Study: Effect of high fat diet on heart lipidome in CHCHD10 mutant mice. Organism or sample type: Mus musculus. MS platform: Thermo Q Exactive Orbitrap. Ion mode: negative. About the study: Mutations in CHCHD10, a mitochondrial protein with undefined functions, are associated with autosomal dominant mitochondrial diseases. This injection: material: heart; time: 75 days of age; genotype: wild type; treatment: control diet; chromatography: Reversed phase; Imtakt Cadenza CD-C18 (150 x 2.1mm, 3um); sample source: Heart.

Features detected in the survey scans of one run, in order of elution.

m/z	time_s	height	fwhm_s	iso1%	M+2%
220.9917	117	1.7e5	8	-	-
414.9599	117	1.7e5	8	-	-
412.9242	117	1.6e5	7	-	-
281.0218	117	1.5e5	7	-	-
391.9940	117	1.5e5	6	-	-
606.8503	117	1.4e5	5	-	-
515.0810	117	1.3e5	8	-	-
222.0983	117	1.3e5	8	-	-
353.0272	117	1.2e5	6	-	-
267.0060	117	1.2e5	7	-	-
430.9337	117	1.1e5	7	-	-
496.9481	117	9.3e4	7	-	-
737.9344	119	6.5e5	6	-	-
581.0186	119	6.5e5	6	-	-
684.0042	119	6.5e5	6	-	-
517.9362	119	6.5e5	7	-	-
824.9933	119	6.5e5	5	-	-
412.1588	119	6.2e5	8	-	-
670.8792	119	5.9e5	5	-	-
493.9692	119	5.6e5	5	-	-
671.9971	119	5.6e5	6	-	-
775.8906	119	5.5e5	6	-	-
452.1378	119	5.4e5	6	-	-
602.9998	119	5.3e5	6	-	-
862.9492	119	5.2e5	5	-	-
533.9106	119	5.0e5	7	-	-
303.0502	119	5.0e5	7	-	-
510.0103	119	4.9e5	8	-	-
543.0161	119	4.8e5	6	-	-
743.9425	119	4.8e5	6	-	-
431.0913	119	4.4e5	9	-	-
672.8760	119	4.4e5	5	-	-
454.9012	119	4.4e5	7	-	-
884.9311	119	4.4e5	5	-	-
471.9873	119	4.3e5	7	-	-
455.0292	119	4.1e5	7	-	-
217.0297	119	4.1e5	8	-	-
285.1127	119	4.0e5	8	-	-
761.9130	119	4.0e5	6	-	-
347.1129	119	3.9e5	7	-	-
396.0187	119	3.9e5	5	-	-
259.9401	119	3.8e5	9	-	-
706.0332	119	3.8e5	5	-	-
686.8527	119	3.8e5	5	-	-
509.9426	119	3.7e5	6	-	-
314.0876	119	3.7e5	7	-	-
523.9910	119	3.5e5	7	-	-
539.9656	119	3.5e5	5	-	-
815.0728	119	3.4e5	5	-	-
777.8871	119	3.4e5	6	-	-
370.9399	119	3.4e5	7	-	-
282.0844	119	3.3e5	9	-	-
690.0594	119	3.3e5	5	-	-
565.0444	119	3.2e5	6	-	-
853.0284	119	3.1e5	5	-	-
258.0750	119	3.1e5	6	-	-
299.0878	119	3.1e5	7	-	-
493.9310	119	3.0e5	5	-	-
723.9581	119	3.0e5	5	-	-
818.9941	119	3.0e5	6	-	-
376.9942	119	3.0e5	7	-	-
771.0619	119	3.0e5	3	-	-
705.9869	119	2.9e5	3	-	-
491.9805	119	2.9e5	6	-	-
346.9335	119	2.9e5	5	-	-
333.9769	119	2.8e5	9	-	-
460.9557	119	2.8e5	6	-	-
688.8496	119	2.8e5	6	-	-
835.8456	119	2.8e5	6	-	-
296.0211	119	2.7e5	9	-	-
527.0882	119	2.6e5	5	-	-
601.8984	119	2.6e5	6	-	-
781.0379	119	2.5e5	8	-	-
848.9720	119	2.5e5	5	-	-
547.9258	119	2.5e5	3	-	-
494.0369	119	2.5e5	7	-	-
382.1007	119	2.4e5	13	-	-
721.0990	119	2.4e5	6	-	-
634.9573	119	2.4e5	3	-	-
922.8877	119	2.4e5	7	-	-
797.0107	119	2.3e5	6	-	-
680.9069	119	2.2e5	6	-	-
477.0580	119	2.2e5	5	-	-
350.9915	119	2.1e5	7	-	-
890.9849	119	2.1e5	3	-	-
938.8605	119	2.1e5	5	-	-
515.9596	119	2.1e5	6	-	-
745.9358	119	2.1e5	3	-	-
406.9370	119	2.0e5	6	-	-
868.9556	119	2.0e5	5	-	-
476.0061	119	2.0e5	5	-	-
394.1028	119	1.9e5	7	-	-
554.9647	119	1.9e5	6	-	-
477.9951	119	1.9e5	5	-	-
971.9891	119	1.9e5	5	-	-
553.1576	119	1.8e5	6	-	-
305.0473	119	1.8e5	5	-	-
384.0371	119	1.8e5	9	-	-
617.9998	119	1.7e5	7	-	-
531.9334	119	1.7e5	6	-	-
475.9563	119	1.6e5	7	-	-
290.9719	119	1.6e5	5	-	-
640.9697	119	1.6e5	5	-	-
656.9429	119	1.6e5	7	-	-
765.9734	119	1.6e5	5	-	-
527.8755	119	1.6e5	7	-	-
585.8803	119	1.5e5	3	-	-
497.9883	119	1.5e5	6	-	-
924.8838	119	1.5e5	5	-	-
729.9573	119	1.5e5	6	-	-
633.9734	119	1.3e5	5	-	-
668.0774	120	6.4e5	6	-	-
787.0371	120	6.1e5	5	-	-
410.1273	120	5.6e5	7	-	-
793.0921	120	4.8e5	5	-	-
385.1479	120	4.4e5	6	-	-
846.9742	120	4.0e5	6	-	-
831.0473	120	4.0e5	5	-	-
389.1315	120	3.9e5	7	-	-
809.0194	120	3.9e5	5	-	-
618.9782	120	3.7e5	6	-	-
414.0701	120	3.5e5	8	-	-
759.0557	120	3.5e5	7	-	-
646.0484	120	3.4e5	5	-	-
749.0810	120	3.4e5	5	-	-
864.9456	120	3.1e5	3	-	-
652.1037	120	3.1e5	6	-	-
664.0189	120	3.0e5	5	-	-
739.9320	120	2.8e5	5	-	-
701.9766	120	2.7e5	6	-	-
335.0609	120	2.6e5	8	-	-
755.1362	120	2.5e5	5	-	-
329.0864	120	2.5e5	10	-	-
336.0914	120	2.3e5	6	-	-
900.9046	120	2.3e5	6	-	-
789.0340	120	2.2e5	3	-	-
593.0143	120	2.2e5	6	-	-
295.0299	120	2.2e5	7	-	-
374.0365	120	2.1e5	3	-	-
826.9904	120	2.0e5	5	-	-
636.1759	120	1.9e5	5	-	-
422.9113	120	1.8e5	8	-	-
280.0109	120	1.7e5	7	-	-
268.0704	120	1.6e5	7	-	-
617.8720	120	1.5e5	7	-	-
509.9696	120	1.5e5	5	-	-
371.1321	120	1.3e5	7	-	-
514.0048	120	1.2e5	5	-	-
956.0625	120	1.2e5	3	-	-
351.0349	121	3.2e5	7	-	-
225.0616	121	2.0e5	7	-	-
273.1457	121	1.7e5	8	-	-
397.1589	121	1.4e5	5	-	-
436.0992	121	1.4e5	5	-	-
289.0678	122	6.0e5	8	-	-
228.9934	122	4.8e5	8	-	-
395.1319	122	3.9e5	5	-	-
372.1049	122	1.9e5	6	-	-
209.0666	122	1.6e5	7	-	-
306.0581	122	1.2e5	5	-	-
375.1089	122	1.2e5	3	-	-
315.0715	122	1.2e5	8	-	-
413.1427	122	9.7e4	7	-	-
295.0007	122	9.6e4	10	-	-
636.0371	122	9.3e4	7	-	-
355.0759	122	8.8e4	5	-	-
298.0239	123	6.2e5	8	-	-
287.0018	123	5.4e5	7	10	-
208.9857	123	3.1e5	14	-	-
219.0146	123	3.0e5	18	-	-
320.0622	123	1.8e5	5	-	-
319.0782	123	1.7e5	6	-	-
248.0400	123	1.4e5	5	-	-
265.0192	123	1.1e5	5	-	-
221.9842	123	8.8e4	5	-	-
332.0308	123	6.4e4	13	-	-
210.9829	124	9.3e4	9	-	-
703.0254	124	8.7e4	7	-	-
331.1147	124	7.9e4	7	-	-
312.1302	124	7.1e4	3	-	-
241.0830	124	6.5e4	6	-	-
292.0361	124	6.2e4	6	-	-
326.1244	124	6.1e4	5	-	-
728.1527	124	5.8e4	8	-	-
307.0729	124	5.6e4	6	-	-
269.0879	126	5.4e5	14	-	-
258.0498	126	1.8e5	8	-	-
309.0465	126	1.5e5	7	-	-
408.0968	126	1.3e5	7	-	-
332.0965	126	1.0e5	6	-	-
257.0757	126	1.0e5	8	-	-
454.1389	126	1.0e5	8	-	-
395.0611	126	9.4e4	6	-	-
253.9929	126	8.3e4	6	-	-
462.1735	126	8.1e4	6	-	-
272.0897	126	7.8e4	12	-	-
666.0725	126	7.5e4	22	-	-
248.9247	126	7.4e4	7	-	-
560.0805	126	6.3e4	14	-	-
540.0539	126	6.2e4	5	-	-
